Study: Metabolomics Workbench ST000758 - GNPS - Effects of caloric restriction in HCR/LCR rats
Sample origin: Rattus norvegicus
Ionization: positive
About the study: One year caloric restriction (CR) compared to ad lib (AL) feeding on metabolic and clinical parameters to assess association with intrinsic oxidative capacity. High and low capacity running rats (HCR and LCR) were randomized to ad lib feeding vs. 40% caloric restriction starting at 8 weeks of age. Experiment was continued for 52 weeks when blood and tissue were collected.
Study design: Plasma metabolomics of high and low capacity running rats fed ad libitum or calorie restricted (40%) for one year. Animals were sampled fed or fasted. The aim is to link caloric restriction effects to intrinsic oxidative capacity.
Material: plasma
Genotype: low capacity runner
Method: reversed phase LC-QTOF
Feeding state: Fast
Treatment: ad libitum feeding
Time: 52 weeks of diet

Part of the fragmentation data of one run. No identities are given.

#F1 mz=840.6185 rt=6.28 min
[782.5657,999]; [840.6153,302]; [184.0730,138]; [808.5809,36]

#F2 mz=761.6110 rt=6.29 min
[184.0741,999]; [185.0770,461]; [186.0784,354]; [759.1324,72]; [187.0806,48]

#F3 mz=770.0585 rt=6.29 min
[580.5379,999]; [758.5671,238]; [581.5409,202]; [759.5701,197]; [579.5347,130]; [369.3528,96]; [184.0735,80]; [770.0558,75]; [752.5554,61]; [721.4731,33]

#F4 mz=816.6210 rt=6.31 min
[758.5687,999]; [816.6182,250]; [184.0737,145]; [808.5828,37]

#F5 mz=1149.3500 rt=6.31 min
[758.5686,999]; [782.5667,462]; [759.5709,191]; [1149.3378,105]; [184.0737,74]; [783.5695,59]; [780.5475,49]; [781.5548,46]

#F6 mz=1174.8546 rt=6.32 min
[758.5676,999]; [782.5676,836]; [808.5850,790]; [809.5870,461]; [759.5728,443]; [783.5742,426]; [784.5844,297]; [1174.8506,153]; [184.0731,152]; [832.5867,65]; [760.5840,42]; [781.5632,37]

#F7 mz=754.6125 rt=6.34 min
[369.3521,999]; [184.0739,301]; [367.3372,283]; [719.5596,226]; [701.5490,132]; [351.2189,91]; [333.2052,67]; [370.3551,52]; [582.5438,49]; [385.3437,46]; [737.5607,43]; [579.5330,41]; [315.1966,39]; [383.3324,37]

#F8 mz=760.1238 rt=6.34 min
[184.0742,999]; [185.0771,247]; [186.0785,49]; [125.0005,46]

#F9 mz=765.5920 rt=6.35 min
[579.5344,999]; [580.5367,734]; [748.5487,141]

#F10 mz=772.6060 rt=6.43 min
[369.3527,999]; [184.0735,347]; [719.5600,170]; [737.5689,147]; [370.3549,132]; [351.2166,107]; [333.2069,87]; [371.3584,87]; [755.5762,76]; [369.2248,72]; [701.5538,62]; [315.1965,35]

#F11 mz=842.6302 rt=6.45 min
[784.5831,999]; [842.6248,502]; [184.0733,110]; [783.4945,33]

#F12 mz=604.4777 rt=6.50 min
[369.3515,999]; [427.2521,336]; [569.4580,125]; [587.4634,69]; [587.3357,42]; [586.4734,41]; [147.1157,38]; [201.1103,37]; [159.0664,37]; [161.1332,33]

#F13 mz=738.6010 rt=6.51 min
[367.3363,999]; [369.3509,361]; [720.5651,275]; [370.3570,203]; [721.5621,113]; [703.5659,111]; [385.3438,71]; [184.0734,70]; [351.2112,56]; [685.5363,55]; [383.3267,49]; [371.3589,44]; [301.2174,44]; [679.5419,43]; [591.5092,42]; [352.2190,37]

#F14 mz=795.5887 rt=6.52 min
[579.5346,999]; [795.5995,756]; [778.5543,149]; [184.0733,37]; [369.3538,32]

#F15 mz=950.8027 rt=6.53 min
[879.7405,999]; [933.7706,582]; [950.7951,273]; [599.5015,214]; [915.7668,105]; [897.7552,87]; [617.5101,62]; [605.4790,50]; [915.6791,39]; [369.3526,31]

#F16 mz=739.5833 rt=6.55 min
[739.5756,999]; [368.3402,240]; [367.3381,200]; [369.3521,180]; [370.3542,137]; [721.5590,124]; [371.3575,52]; [680.4962,50]; [722.5743,49]; [686.5601,46]; [704.5601,36]; [352.2264,26]; [679.5414,26]; [353.2305,23]; [335.2311,22]; [722.5358,21]; [386.3578,18]; [184.0716,17]; [556.5045,17]; [385.3442,17]; [301.2121,14]; [722.4877,14]

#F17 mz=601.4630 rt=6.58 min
[370.3557,999]; [369.3553,639]; [233.0930,120]; [369.3810,98]; [161.1307,85]; [147.1210,67]; [233.2357,60]; [149.1365,58]; [583.4892,57]; [273.2780,52]; [257.2309,50]; [217.1983,46]; [369.1827,45]; [162.1363,40]; [259.2596,38]; [243.2109,37]; [540.4338,37]

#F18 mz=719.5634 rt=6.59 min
[719.5686,999]; [369.3526,310]; [184.0734,101]; [351.2180,42]; [701.5460,35]; [185.0775,17]; [161.1330,16]; [333.2073,15]; [383.3318,13]; [147.1170,12]; [243.2108,10]; [175.1488,10]; [257.2270,10]

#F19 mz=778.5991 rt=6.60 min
[369.3514,999]; [761.5889,378]; [743.5631,258]; [725.5517,178]; [505.3523,133]; [589.4827,122]; [467.3755,100]; [357.2085,83]; [367.3370,67]; [375.2171,65]; [683.4892,59]; [277.2156,54]; [760.5865,52]; [184.0725,51]; [707.5435,45]; [243.2111,41]; [339.1954,37]; [766.5698,35]; [720.5914,33]; [589.5174,32]; [370.3535,31]

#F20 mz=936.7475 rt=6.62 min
[936.7455,999]; [883.6998,172]; [589.4807,123]; [901.7047,100]; [801.6210,78]; [545.3850,60]; [627.4620,50]; [783.6091,49]; [761.5930,46]; [505.3523,42]; [645.4677,39]; [759.5697,36]; [467.3719,35]; [865.6951,34]; [277.2172,34]; [607.4866,25]; [777.5812,25]; [507.4042,24]; [529.3856,21]; [521.3437,17]; [491.4169,16]; [767.6204,15]

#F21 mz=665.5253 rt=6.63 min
[665.5227,999]; [369.3491,105]; [59.0624,51]; [297.1376,40]; [370.3552,38]; [647.4983,30]; [161.1310,20]; [630.5334,20]; [605.3942,14]; [647.5280,10]; [147.1124,9]; [296.1531,7]; [279.1620,7]

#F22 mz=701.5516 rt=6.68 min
[383.3289,999]; [701.5475,864]; [369.3538,125]; [370.3531,78]; [333.2079,64]; [683.5324,58]

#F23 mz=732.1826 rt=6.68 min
[184.0736,999]; [369.3524,207]; [383.3333,121]; [364.2085,71]; [715.5405,63]; [346.2035,60]; [124.9986,48]; [185.0756,40]; [714.5112,40]; [714.5386,39]; [714.5751,33]; [370.3502,31]

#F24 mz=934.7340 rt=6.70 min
[934.7297,999]; [899.6932,291]; [643.4550,225]; [605.4774,198]; [881.6880,192]; [775.5712,153]; [589.4833,125]; [293.2109,69]; [277.2173,26]; [799.6064,25]; [545.3821,22]; [863.6755,16]; [783.6111,15]; [313.2693,15]; [917.7173,15]; [521.3425,14]; [491.4013,13]; [519.3369,11]; [561.3784,11]; [916.7319,10]; [275.1982,10]; [874.5287,10]

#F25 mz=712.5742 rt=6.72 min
[383.3313,999]; [677.5488,373]; [712.5726,323]; [695.5623,109]; [577.5178,101]; [367.3333,64]; [413.2890,61]; [369.3496,55]; [439.3092,55]

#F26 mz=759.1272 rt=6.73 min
[184.0732,999]; [185.0769,135]; [370.3552,74]; [369.3511,65]; [371.3595,44]; [735.5787,37]

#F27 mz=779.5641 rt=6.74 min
[779.5605,999]; [369.3537,103]; [370.3546,100]; [504.3432,57]; [478.3312,53]; [726.5578,44]; [744.5638,38]; [651.4415,38]; [577.5181,33]; [720.5275,26]; [761.5923,25]; [744.6089,24]; [762.6101,22]; [590.4828,20]; [506.3642,20]; [505.3501,19]; [618.5012,18]; [468.3763,17]; [760.5762,15]; [589.4636,15]; [580.5484,14]; [762.5591,13]

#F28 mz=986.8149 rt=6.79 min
[369.3529,999]; [502.4254,252]; [485.4011,84]; [933.7229,43]

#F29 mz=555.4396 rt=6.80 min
[370.3544,999]; [369.3467,966]; [369.3607,753]; [370.3782,396]; [520.4714,376]; [383.3272,242]; [287.2596,168]; [233.2263,151]; [537.5145,115]; [95.0867,72]; [203.1798,70]; [175.1442,65]; [538.4851,57]; [398.3801,49]; [356.0757,47]; [163.0777,32]

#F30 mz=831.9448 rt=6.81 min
[811.6052,999]; [810.6011,852]; [184.0738,415]; [812.6050,235]; [185.0766,37]; [649.5175,33]

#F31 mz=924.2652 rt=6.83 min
[924.2695,999]; [371.1032,239]; [355.0683,217]; [429.0865,197]; [889.2342,138]; [445.1178,137]; [341.0197,58]; [281.0477,53]; [503.1100,45]; [810.5908,34]; [519.1456,25]; [651.1544,24]; [267.0005,21]; [297.0809,20]; [577.1218,19]; [415.0335,16]; [811.6047,15]; [223.0625,15]; [527.3352,14]; [526.3199,14]; [593.1597,13]; [836.6017,11]

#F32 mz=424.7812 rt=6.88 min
[343.1950,999]; [424.7801,292]; [86.0970,37]; [344.1972,34]

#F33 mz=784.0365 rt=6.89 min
[184.0727,999]; [369.3535,372]; [761.5827,69]; [185.0772,66]; [765.6302,64]; [381.1851,62]; [370.3534,59]; [763.5892,58]; [767.5437,42]; [749.5333,39]; [124.9993,33]; [600.4958,33]; [762.5784,32]; [398.3909,31]

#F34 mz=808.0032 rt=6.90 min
[787.6015,999]; [786.5996,943]; [184.0733,399]; [788.6057,266]; [185.0760,47]

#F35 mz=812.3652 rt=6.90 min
[184.0732,999]; [185.0764,444]; [186.0777,189]; [809.9932,121]; [124.9999,49]

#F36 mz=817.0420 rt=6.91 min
[811.5999,999]; [812.6071,960]; [786.6005,937]; [184.0733,744]; [787.6155,585]; [788.6129,557]; [810.5934,539]; [633.5429,366]; [817.0505,306]; [813.6284,305]; [369.3461,298]; [787.5827,285]; [810.6194,261]; [757.5278,207]; [763.5782,173]; [185.0733,158]; [627.5224,157]; [799.6179,151]; [760.5908,148]; [186.0768,143]; [506.3652,141]; [383.3671,131]

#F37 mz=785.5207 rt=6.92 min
[184.0728,999]; [370.3546,992]; [369.3503,775]; [750.5439,270]; [381.1895,139]; [382.1949,94]; [185.0777,83]; [384.3730,56]; [363.1816,47]; [383.3669,45]; [767.5709,42]; [161.1332,38]; [259.2426,37]

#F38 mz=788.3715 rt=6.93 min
[184.0733,999]; [185.0763,465]; [186.0777,199]; [786.0682,116]; [125.0000,43]

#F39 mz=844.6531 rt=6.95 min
[786.5987,999]; [844.6494,227]; [184.0733,110]

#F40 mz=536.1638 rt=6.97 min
[536.1653,999]; [281.0525,773]; [503.1076,333]; [415.0351,234]; [519.1365,231]; [299.0648,140]; [326.9660,136]; [147.0669,102]; [341.0183,99]; [221.0848,67]; [149.0453,55]; [265.0149,40]; [344.9811,36]; [223.0660,32]; [370.3561,29]; [297.0815,24]

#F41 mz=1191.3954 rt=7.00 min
[786.6022,999]; [810.5983,475]; [787.6038,230]; [1191.3794,171]; [811.6041,116]; [184.0740,70]; [808.5779,55]; [788.6058,36]; [809.5969,36]; [775.5981,34]

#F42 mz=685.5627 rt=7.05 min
[369.3502,999]; [317.2152,254]; [370.3567,137]; [625.3904,132]; [383.3294,103]; [367.3368,101]; [243.2051,92]; [175.1464,78]; [135.1182,67]; [385.3347,65]; [161.1368,58]; [430.4011,55]; [668.5259,51]; [667.5811,51]; [371.3538,51]; [123.1158,44]; [197.0092,42]; [430.0864,41]; [167.0711,38]; [203.1857,38]; [147.1188,32]; [245.2243,31]

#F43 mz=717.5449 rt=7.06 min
[369.3518,999]; [383.3304,657]; [184.0729,304]; [349.2047,207]; [331.1921,123]; [699.5293,80]; [715.2609,67]; [370.3589,65]; [699.5501,55]; [367.3308,46]; [147.1156,44]; [161.1318,42]; [233.2236,38]; [257.2246,38]; [189.1642,38]; [348.2190,35]; [243.2112,32]; [215.1759,31]; [259.2407,31]

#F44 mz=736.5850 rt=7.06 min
[736.5773,999]; [369.3518,639]; [383.3317,405]; [701.5482,172]; [719.5574,168]; [370.3541,146]; [367.3376,106]; [683.5380,92]; [333.2068,84]; [718.5584,68]; [315.1978,42]; [351.2146,30]; [161.1327,25]; [243.2109,20]

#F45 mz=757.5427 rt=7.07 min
[757.5380,999]; [370.3556,340]; [369.3513,269]; [722.5734,98]; [704.5657,85]; [389.1942,76]; [371.3600,40]; [686.5638,38]; [740.5871,22]; [536.4524,20]; [317.2144,19]; [318.2170,17]; [335.2245,16]; [353.2313,15]; [372.3631,15]; [336.2284,12]; [299.1927,11]

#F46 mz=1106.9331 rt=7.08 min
[369.3513,999]; [527.4453,397]; [502.4243,300]; [1106.9290,252]; [485.3970,76]; [159.1012,61]; [1011.8311,46]

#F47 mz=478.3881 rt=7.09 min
[88.1128,999]; [478.3877,361]

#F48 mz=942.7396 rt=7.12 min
[942.7283,999]; [534.5218,480]; [907.6990,364]; [889.6865,277]; [552.5322,263]; [613.4855,98]; [627.4639,70]; [629.4778,59]; [871.6854,53]; [785.5870,51]; [264.2687,48]; [825.6170,45]; [597.4835,38]; [807.6088,35]; [516.5143,32]; [925.7300,23]; [277.2160,22]; [589.4881,22]; [293.2140,20]; [789.5980,19]; [625.4523,19]; [925.6935,18]

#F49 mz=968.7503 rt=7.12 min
[915.7011,999]; [933.7065,418]; [897.6932,322]; [607.4908,79]; [833.6258,79]; [815.6104,72]; [677.4777,56]; [950.7191,53]; [591.4890,51]; [659.4608,48]; [589.4751,43]; [639.4924,40]; [908.5746,39]; [575.5043,39]; [950.7648,39]; [933.6494,38]; [369.3481,38]; [638.4896,36]; [793.5797,34]; [383.2899,32]; [801.5967,31]

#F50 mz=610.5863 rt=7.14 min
[610.5871,999]; [59.0635,187]; [369.3520,101]; [534.5269,29]; [552.5356,19]; [264.2678,19]; [575.5125,14]; [575.4897,11]; [243.2092,11]; [338.2865,11]; [593.4420,9]; [225.1112,9]; [337.2848,8]; [593.4671,8]; [337.2744,7]; [355.0612,6]

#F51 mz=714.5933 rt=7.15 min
[367.3348,999]; [369.3530,723]; [714.5883,548]; [679.5621,190]; [654.4941,178]; [371.3634,153]; [697.5752,148]; [370.3605,141]; [579.5320,131]; [368.3385,118]; [661.5587,107]; [346.2052,75]; [619.4879,64]; [441.3228,61]; [679.5400,57]; [243.2103,55]; [329.1878,52]; [173.1364,51]; [293.2143,50]; [277.2153,48]; [259.2467,47]; [521.4449,44]

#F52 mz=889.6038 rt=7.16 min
[799.5109,999]; [219.1749,544]; [686.3776,245]; [743.4467,185]; [742.4323,131]; [581.3467,121]; [798.4971,117]; [362.1688,82]; [525.2805,80]; [564.3475,70]; [363.1804,62]; [163.1112,61]; [580.3353,56]; [524.2923,54]; [782.5101,44]; [630.3190,41]; [468.2135,40]; [346.1794,37]; [217.1586,36]; [781.5107,35]; [307.1183,31]

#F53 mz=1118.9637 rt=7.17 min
[534.5253,999]; [574.5162,791]; [1118.9597,775]; [552.5358,617]; [567.4373,85]; [264.2701,64]; [516.5122,44]; [369.3511,39]

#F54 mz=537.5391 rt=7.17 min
[537.5342,999]; [265.2739,157]; [282.2791,150]; [266.2760,139]; [264.2693,77]; [281.2950,65]; [267.2809,47]; [519.5191,46]; [299.3120,46]; [369.3564,41]; [283.2869,24]; [169.0968,24]; [519.5425,22]; [284.2863,20]; [253.2718,18]; [507.5045,15]; [252.2727,14]; [435.1744,9]; [161.1348,8]; [282.0555,7]; [149.1326,7]; [255.2872,7]

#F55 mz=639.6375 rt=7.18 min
[639.6405,999]; [88.1133,526]; [534.5201,315]; [622.3116,313]; [622.4119,279]; [566.3514,155]; [370.3554,142]; [264.2645,110]; [510.1921,95]; [369.3505,79]; [552.5367,77]; [223.0503,44]; [244.1730,41]; [510.2755,40]; [566.2380,33]; [566.2712,33]; [269.1829,23]; [454.1219,22]; [280.1166,20]; [270.1830,17]; [252.2767,17]; [510.2978,16]

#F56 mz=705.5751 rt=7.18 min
[705.5713,999]; [369.3510,393]; [687.5548,127]; [564.5355,101]; [337.2376,98]; [301.2120,59]; [319.2279,42]; [184.0735,41]; [687.5876,40]; [669.5441,36]; [371.3559,34]; [303.2286,32]; [370.3501,30]; [563.5316,28]; [273.2548,25]; [203.1743,25]; [564.5546,25]; [688.5457,24]; [287.2760,24]; [367.3294,22]; [147.1151,20]; [385.3421,18]

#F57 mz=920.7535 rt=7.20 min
[920.7444,999]; [867.7023,851]; [860.5712,419]; [885.7137,324]; [767.6165,272]; [849.6913,203]; [753.6052,163]; [534.5190,157]; [611.4663,125]; [785.6234,108]; [629.4771,90]; [902.8592,83]; [529.3889,66]; [573.4921,58]; [591.4876,51]; [727.5873,50]; [369.3531,47]; [467.3711,35]; [628.4651,34]; [589.4802,33]; [812.6077,32]; [264.2670,29]

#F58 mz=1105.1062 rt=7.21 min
[534.5242,999]; [535.5278,962]; [552.5348,483]; [553.5380,483]; [264.2688,129]; [517.5151,60]; [516.5138,55]; [265.2722,46]

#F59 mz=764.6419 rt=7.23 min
[184.0736,999]; [185.0766,405]; [186.0777,182]; [762.1466,92]; [575.5031,41]; [579.5339,33]

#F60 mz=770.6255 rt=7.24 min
[369.3516,999]; [703.5643,103]; [753.5621,71]; [335.2218,69]; [762.5993,59]; [685.5527,59]; [617.4914,45]; [317.2104,44]; [184.0732,37]; [603.4754,34]; [735.5516,33]; [717.5590,31]
